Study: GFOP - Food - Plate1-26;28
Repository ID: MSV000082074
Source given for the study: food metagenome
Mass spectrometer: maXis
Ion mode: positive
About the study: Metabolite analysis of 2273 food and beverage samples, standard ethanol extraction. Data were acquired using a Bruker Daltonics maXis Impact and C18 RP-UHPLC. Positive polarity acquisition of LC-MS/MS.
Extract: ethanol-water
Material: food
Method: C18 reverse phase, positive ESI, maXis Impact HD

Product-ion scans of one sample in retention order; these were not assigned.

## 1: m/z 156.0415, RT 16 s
81.0441:5 82.0532:18 83.0608:28 93.0434:22 95.0592:17 110.0706:100 111.0519:4 111.0771:7

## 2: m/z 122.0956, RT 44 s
77.0396:24 79.0542:34 80.0514:5 95.0483:43 96.0486:6 103.0538:100 104.0587:11 105.0437:85 105.0698:97 106.0482:4

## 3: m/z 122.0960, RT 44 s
77.0388:17 78.0413:4 79.0551:26 95.0483:29 103.0541:41 104.0593:12 105.0449:81 105.0698:100 106.0477:4 106.0745:20

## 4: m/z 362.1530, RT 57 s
105.0685:3 126.0233:16 127.0310:26 133.0651:24 134.0678:2 143.0268:2 146.0597:4 157.0645:2 165.0668:2 170.0704:2 185.0975:100 186.1037:24 187.0918:5 188.0695:10 205.0951:2 230.0952:9 318.1666:7

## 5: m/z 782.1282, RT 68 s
144.0801:100 145.0843:12 161.1069:26 162.1095:4 622.0298:22 623.0294:3

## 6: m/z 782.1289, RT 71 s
144.0801:100 145.0836:13 161.1069:23 162.1092:3 622.0303:24 623.0332:3

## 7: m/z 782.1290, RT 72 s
144.0798:100 145.0836:12 161.1066:27 162.1116:3 622.0287:22 623.0328:3

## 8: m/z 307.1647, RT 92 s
144.0455:9 144.0792:100 145.0529:6 145.0818:10 158.0803:6 170.0919:5 172.0382:11 187.0844:5 190.0450:9 204.1022:18 250.1073:6

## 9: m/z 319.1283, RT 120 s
117.0690:4 144.0794:100 145.0831:12 159.0842:4 161.0093:4 171.0986:21 198.1074:4

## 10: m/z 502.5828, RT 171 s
86.0945:8 110.0710:25 129.1014:7 136.0599:5 138.0540:5 141.1006:10 145.0959:16 156.1022:22 162.0914:5 173.0905:18 201.1229:100 202.1216:6 207.1293:6 209.1021:5 235.1196:11 242.1137:16 248.1595:14 253.0909:5 260.1239:7 319.1986:7 350.1499:12 350.6613:7 395.1592:7 421.1819:5 474.2355:11 492.2215:9

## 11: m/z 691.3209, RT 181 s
84.0810:12 120.0794:14 129.1012:55 130.1038:8 209.0920:4 226.1137:12 227.0647:10 244.1308:13 245.0759:10 245.1391:4 275.1693:14 288.1186:4 316.1154:5 355.1541:5 390.2002:8 423.1991:6 529.2363:6 596.1993:4 618.2838:4 640.3121:4 644.8051:10 645.2971:8 653.8038:21 654.3023:10 654.8052:8 657.2950:5 682.8156:6 691.3207:100

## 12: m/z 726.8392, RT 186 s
84.0807:5 120.0801:2 129.1015:33 130.1046:2 147.0768:4 155.1171:2 226.1181:8 227.0652:6 244.1281:10 245.0762:3 316.1127:4 345.1769:3 346.2071:7 529.2374:3 604.8034:4 605.3061:3 639.8078:3 644.7980:9 645.2984:7 645.8030:3 653.8051:18 654.3056:12 654.8069:6 682.3121:6 682.8157:4 717.8304:4 718.3326:3 726.8388:100

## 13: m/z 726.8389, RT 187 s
84.0817:7 120.0801:5 129.0637:5 129.1012:52 130.0486:4 130.1032:3 147.0768:4 155.1162:4 218.1121:4 226.1172:13 227.0646:10 244.1281:16 245.0760:6 316.1137:4 327.1681:4 346.2073:8 529.2308:5 604.8035:5 605.3062:4 639.8080:5 644.7977:13 645.2990:8 645.8005:4 653.8049:19 654.3059:14 682.3167:7 682.8130:5 726.8384:100

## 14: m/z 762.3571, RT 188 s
84.0807:4 129.0649:3 129.1012:18 161.0912:3 226.1179:5 227.0653:5 244.1285:7 316.1153:3 417.2450:4 529.2354:3 640.3198:5 640.8214:3 644.7988:9 645.3011:6 653.8035:11 654.3061:7 654.8060:3 657.2955:2 682.3140:7 682.8156:5 703.8365:3 704.3373:3 717.8331:4 718.3349:3 744.3255:3 753.3516:2 753.8513:3 762.3563:100

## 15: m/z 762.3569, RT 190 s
84.0808:6 120.0798:5 129.0649:5 129.1018:28 161.0925:3 200.1034:4 226.1171:7 227.0654:6 244.1291:7 245.0756:3 316.1091:3 327.1624:3 417.2448:4 529.2386:3 640.3192:5 640.8180:5 644.7993:10 645.2976:6 653.8047:14 654.3065:11 654.8055:5 682.3157:7 682.8130:6 703.8331:4 704.3326:4 717.8307:4 744.3358:4 762.3575:100

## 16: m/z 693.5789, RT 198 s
84.0799:21 120.0802:15 129.1017:100 130.0480:12 167.1146:12 199.0672:15 200.1001:12 213.0863:15 216.0959:12 226.1191:12 227.0661:24 231.0971:12 240.1342:11 249.1118:14 256.0901:12 310.0993:12 316.1155:11 318.1284:14 328.1131:30 332.1396:13 346.1258:13 423.2318:11 457.1569:14 503.7375:17 529.2441:12 569.3263:52 683.3262:11 693.5754:41

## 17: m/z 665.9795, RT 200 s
84.0810:10 120.0803:9 129.0663:4 129.1012:71 130.1039:5 200.1021:17 226.1179:7 227.0652:10 231.0964:100 232.0995:12 244.1280:8 245.0758:5 260.1418:12 271.1383:9 316.1127:6 326.1811:5 331.1428:5 359.1915:10 402.1792:5 444.7333:4 529.2347:6 644.7984:7 645.3002:6 653.8027:9 654.3043:7 657.2952:4 659.9756:4 665.9797:84

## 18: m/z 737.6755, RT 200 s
84.0803:10 120.0802:14 129.1016:71 130.1034:7 147.0756:14 200.1015:14 213.0855:11 226.1181:12 227.0626:11 231.0983:7 234.1059:12 244.1279:15 260.1417:16 271.1385:8 300.1179:12 316.1147:7 326.1797:7 402.1802:8 446.1873:38 447.1910:8 574.2809:13 644.7941:11 653.8002:13 654.3052:15 665.6476:8 665.9803:8 705.3233:7 737.6747:100

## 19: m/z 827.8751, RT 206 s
84.0798:5 129.0652:2 129.1009:10 150.0573:4 200.1026:7 221.0931:4 226.1168:3 227.0641:3 244.1262:4 271.1392:3 529.2364:3 548.2871:3 644.7961:7 645.3005:4 653.8035:9 654.3035:5 682.3144:6 682.8101:5 703.8348:3 704.3376:3 705.8414:4 706.3433:3 717.8330:4 718.3317:3 739.3531:3 744.3291:2 753.3489:3 827.8752:100

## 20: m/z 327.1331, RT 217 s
120.0792:9 129.1018:10 136.0721:4 144.0790:100 145.0824:12 156.0730:4 169.1331:5 170.0977:15 241.1014:5 281.1234:5

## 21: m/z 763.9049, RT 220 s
102.0548:19 114.0538:18 129.1009:16 183.1105:6 201.1214:17 226.1173:22 243.0961:100 244.1007:12 275.2068:8 298.1378:6 314.1690:21 325.1811:11 342.1643:41 343.1686:8 388.2873:7 425.2024:16 443.2136:15 485.2891:30 485.7891:16 486.2956:9 503.3140:7 574.3551:9 582.2843:16 593.8287:6 642.8583:6 645.3875:17 744.4529:12 763.9042:75

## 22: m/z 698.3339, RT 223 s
134.0442:18 169.0963:28 169.1324:100 170.1385:16 183.0764:17 197.1261:73 199.1052:15 227.1001:40 245.0753:62 263.0856:36 268.1631:33 298.1396:23 300.1496:16 310.1401:38 326.1693:43 328.1472:35 339.2023:22 381.1751:22 399.1841:20 442.2229:16 459.2082:96 460.2100:24 470.2219:37 510.2155:17 530.2437:28 581.2570:41 599.2649:21 670.3049:22

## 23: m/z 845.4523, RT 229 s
129.1020:15 185.0564:7 242.0762:22 260.0865:35 261.0884:5 303.1253:11 316.1470:6 318.1765:13 331.1237:45 332.1259:8 388.1452:6 399.1898:7 416.2137:5 444.2089:11 446.2721:12 501.2325:6 584.2684:7 586.3472:5 602.2761:6 623.8546:6 680.3983:5 680.8907:9 775.4337:9 788.4370:5 836.9398:10 837.4488:8 837.9354:5 845.4531:100

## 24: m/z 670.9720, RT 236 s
86.0966:11 104.0530:9 129.0987:7 133.0590:15 143.0803:17 171.0777:6 181.0956:3 191.0850:26 205.0989:4 213.0854:16 219.0771:8 230.1118:100 231.1157:8 242.1112:7 260.1042:6 340.1592:10 341.1448:5 391.1226:5 460.1425:4 473.2363:4 519.2119:4 532.2343:4 566.7470:6 575.7534:6 576.2610:5 618.2972:4 622.0253:5 623.0262:9

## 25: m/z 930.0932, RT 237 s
129.1007:14 212.1019:21 213.0885:10 224.0974:4 230.1118:100 231.1161:7 232.1148:4 235.0922:10 249.1106:8 260.1090:9 299.1356:8 307.1150:6 307.1499:65 308.1524:13 309.1624:7 340.1560:8 341.1429:5 349.1344:6 358.1734:8 428.1801:6 429.1610:9 445.2346:4 446.1869:59 447.1815:12 448.1887:5 556.2354:4 561.2867:6 574.2469:4

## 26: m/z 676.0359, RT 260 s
86.0960:15 120.0794:48 129.0981:20 132.0815:7 136.0738:35 141.1014:31 146.0573:7 159.0900:21 169.0954:39 170.0976:7 183.1473:8 185.0916:7 188.0701:100 189.0737:16 205.0956:65 211.1416:13 214.1178:9 219.1145:9 226.1178:8 226.1554:26 254.1841:7 271.1426:6 276.1331:38 282.1812:20 578.3454:6 611.8352:10 612.3281:6 613.8660:11

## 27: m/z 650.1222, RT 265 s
102.0545:4 106.0508:4 129.0651:9 129.1019:11 136.0731:6 159.0768:4 177.0847:8 177.1473:5 191.1476:5 216.0975:6 256.1996:4 269.2084:27 269.7112:9 305.2012:100 305.7034:40 306.2010:8 461.2697:9 461.7731:5 475.2714:12 475.7700:6 531.8172:7 540.3256:7 560.0840:4 566.8284:4 567.0811:4 595.8616:9 596.3577:6 605.8549:5

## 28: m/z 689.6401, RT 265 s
86.0965:10 129.0647:8 129.1009:6 136.0742:10 157.0617:6 175.0705:8 177.0857:32 183.1476:13 185.0980:11 211.1445:9 228.0972:6 257.1926:7 264.1160:8 269.2102:12 269.7102:5 277.1130:5 300.1700:6 305.2002:100 305.7026:26 306.2005:8 340.1808:8 356.1498:5 475.2643:10 488.2575:6 505.2657:17 595.8608:7 596.3591:6 605.8629:6

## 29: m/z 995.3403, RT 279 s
136.0754:24 162.0537:37 250.1160:9 255.0696:10 276.0979:18 282.1121:39 310.1059:25 325.1119:10 351.0936:41 352.0964:13 373.1132:30 445.1742:9 465.1391:18 470.1295:9 471.1545:100 472.1567:17 508.1693:11 585.1952:45 699.2444:22 800.2537:17 801.2552:9 817.2877:20 834.3212:9 862.3008:18 863.3060:9 978.3121:20 979.3106:12 995.3400:10

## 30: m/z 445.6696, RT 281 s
107.0491:29 110.0710:30 119.0500:9 121.0667:6 132.0428:8 134.0603:16 136.0750:100 137.0782:7 144.0429:7 147.0435:6 162.0525:43 163.0589:12 166.0614:7 167.0928:14 188.0309:6 193.1047:6 195.0868:10 211.1192:8 219.0778:6 222.0870:11 237.0970:21 239.1124:34 265.0944:8 280.0950:9 282.1083:12 295.1062:5 319.1397:32 420.1877:15

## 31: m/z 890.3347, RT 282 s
110.0706:17 136.0761:3 211.1189:3 237.0963:9 239.1143:4 245.0920:2 265.0935:13 274.1208:2 282.1140:5 286.1104:2 319.1399:23 320.1461:3 325.1176:3 341.1219:2 420.1794:3 423.1647:3 446.1682:12 447.1679:4 471.1547:5 526.1925:2 554.1888:2 573.2013:2 681.2584:3 709.2649:4 846.3308:3 862.3499:8 872.3256:8 890.3334:100

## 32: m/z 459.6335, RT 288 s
107.0486:21 119.0491:14 122.0568:7 136.0749:100 137.0785:10 144.0796:12 162.0532:16 176.0695:7 214.0129:12 222.0170:10 232.0228:10 239.1355:7 240.0272:24 240.1033:15 242.0464:8 268.0248:10 273.0524:10 282.1136:13 285.0495:12 285.1830:7 286.1047:15 291.0642:25 295.0757:7 296.0903:15 309.0793:7 335.0536:19 353.0654:13 355.0981:11

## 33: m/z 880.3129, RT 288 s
134.0590:8 136.0743:27 162.0540:42 276.0966:20 282.1107:49 283.1164:9 310.1059:16 325.1170:21 351.0967:43 352.0993:12 356.0866:8 373.1139:34 374.1147:8 393.1387:10 419.1184:12 465.1405:12 471.1546:100 472.1574:30 497.1666:8 537.1592:8 585.1969:27 586.1992:11 700.2266:10 846.2605:20 847.2629:9 863.2869:26 864.2910:10 880.3134:13

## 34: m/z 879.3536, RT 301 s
86.0964:4 136.0749:14 162.0538:16 182.0799:8 247.1430:4 254.1134:5 275.1378:11 279.0963:5 282.1116:20 296.1227:10 310.1060:8 325.1171:17 351.0965:18 372.1536:16 400.1472:4 445.1743:4 464.1798:7 471.1537:100 472.1575:30 473.1599:6 556.2429:13 557.2476:5 584.2362:21 585.2401:8 698.2780:6 699.2719:4 862.3273:5 879.3541:9

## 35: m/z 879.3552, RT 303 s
136.0757:14 162.0561:21 182.0762:7 247.1444:10 275.1359:12 282.1101:21 296.1260:7 310.1088:8 325.1139:12 351.0948:12 372.1548:14 435.1855:7 464.1815:12 471.1018:7 471.1552:100 472.1529:36 513.2344:7 556.2416:10 557.2454:14 584.2300:19 585.2370:10 586.2401:5 699.2657:6 879.3542:9

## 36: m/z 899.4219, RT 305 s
110.0694:5 120.0812:14 167.1165:6 187.1436:11 217.1326:36 228.1339:6 245.1267:42 249.1185:5 267.1341:22 327.2039:8 329.1822:12 337.1844:5 346.1766:17 364.1235:5 364.1851:100 365.1903:10 428.2582:6 438.2353:16 456.2433:8 683.3697:8 684.3656:5 775.8255:6 776.3057:5 782.4377:11

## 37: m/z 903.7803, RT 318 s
86.0955:11 129.1016:28 136.0738:28 185.1636:17 213.1588:20 247.1100:100 248.1173:14 299.1694:9 315.1647:9 342.2019:23 375.2071:30 442.2142:9 470.1830:11 498.2549:13 563.7720:9 593.2825:9 698.3387:11 698.8467:11 716.3723:9 721.3328:13 780.3787:9 820.4082:10 824.3954:20 824.8983:11 825.3943:11 882.4254:16 891.4407:12 892.4481:10

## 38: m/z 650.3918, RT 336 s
435.3337:11 509.3644:3 527.3843:55 528.3875:15 589.3397:36 590.3419:33 591.3438:5 607.3435:5 608.3517:6 650.3914:100

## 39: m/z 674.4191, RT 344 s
126.0237:2 127.0311:4 185.0967:100 186.1023:18 187.0929:5 188.1005:2 228.0795:1 229.0861:11 230.0939:21 231.0967:2 232.0924:1 612.4166:4 613.4185:2 630.4282:29 631.4316:11 632.4269:3 656.4014:2 657.4134:1 674.4188:25

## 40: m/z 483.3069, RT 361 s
379.2442:8 481.2937:4 483.3080:100

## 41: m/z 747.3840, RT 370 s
140.0316:9 140.0687:9 156.0588:2 184.0593:4 265.2535:4 332.2963:2 350.3064:3 368.3123:2 369.3195:2 378.2963:3 394.2900:3 396.3099:100 397.3141:34 398.3145:3 422.2703:2 422.2954:3 440.3003:36 441.3034:10 442.3019:2

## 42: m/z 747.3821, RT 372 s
140.0344:15 140.0694:11 265.2533:3 308.0924:2 348.2945:3 378.3036:3 394.2906:2 396.3101:100 397.3143:28 398.3227:3 440.2968:33 441.3048:11 442.2995:3

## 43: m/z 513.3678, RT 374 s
173.1028:3 415.2606:3 511.3489:3 513.3683:100

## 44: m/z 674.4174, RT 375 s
142.0198:2 186.0684:5 201.0923:12 202.0994:3 244.0740:1 245.0818:100 246.0870:21 247.0789:4

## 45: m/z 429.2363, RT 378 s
85.0281:3 91.0553:2 99.0423:1 107.0850:19 110.0703:3 111.0425:3 119.0847:100 120.0877:5 129.0542:4 133.0648:2 135.0794:83 136.0838:2 147.0636:2 156.0734:4 281.1427:3 290.1861:1 306.2745:1 310.1423:1 352.1853:1 358.7271:3 398.1875:2 408.2191:2 415.2097:1

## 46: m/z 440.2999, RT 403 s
94.0283:1 112.0384:11 122.0225:16 123.0254:1 140.0330:100 141.0363:7 440.3004:2

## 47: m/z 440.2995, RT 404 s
94.0285:2 112.0389:13 113.0391:1 122.0229:16 123.0273:1 140.0329:100 141.0364:7 142.0385:1 186.0744:1 440.3003:1

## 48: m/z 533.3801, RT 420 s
168.0657:2 174.0744:1 186.0743:8 254.0616:1 256.0779:2 274.0911:11 275.0954:3 414.3170:7 415.3214:3 424.3064:2 442.3170:5 443.3242:4 512.3246:3 513.3265:3 530.3315:4 531.3271:4 531.3903:2 533.3807:100

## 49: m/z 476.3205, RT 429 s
114.0199:11 114.0529:13 128.0705:8 130.0486:12 156.0636:40 158.0808:33 172.0954:12 174.0746:33 186.0742:18 188.0913:8 200.0900:16 216.0861:54 218.0652:13 218.1003:100 219.1016:10 220.0802:50 230.1010:8 282.2752:7 324.2918:8 339.2871:17 396.3076:14 414.3209:15 438.3197:11 456.3317:47 457.3329:10 458.3137:8 474.3411:84 476.3202:40

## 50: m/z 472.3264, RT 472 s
172.0606:29 184.0632:39 216.0907:64 408.3050:29 426.3203:100 472.3269:43

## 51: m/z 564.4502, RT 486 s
192.1188:9 231.0902:11 237.2195:8 245.1052:12 259.1214:19 273.1375:20 283.1942:16 295.2231:100 296.2261:16 301.2082:42 301.7194:8 310.2256:40 310.7269:17 311.1895:27 319.2118:9 329.1990:46 330.2028:9 347.2102:62 348.2130:14 428.3318:39 428.8348:33 439.2801:10 453.2863:15 467.3023:12 471.2982:9 481.3178:8 495.3352:11 509.3487:10
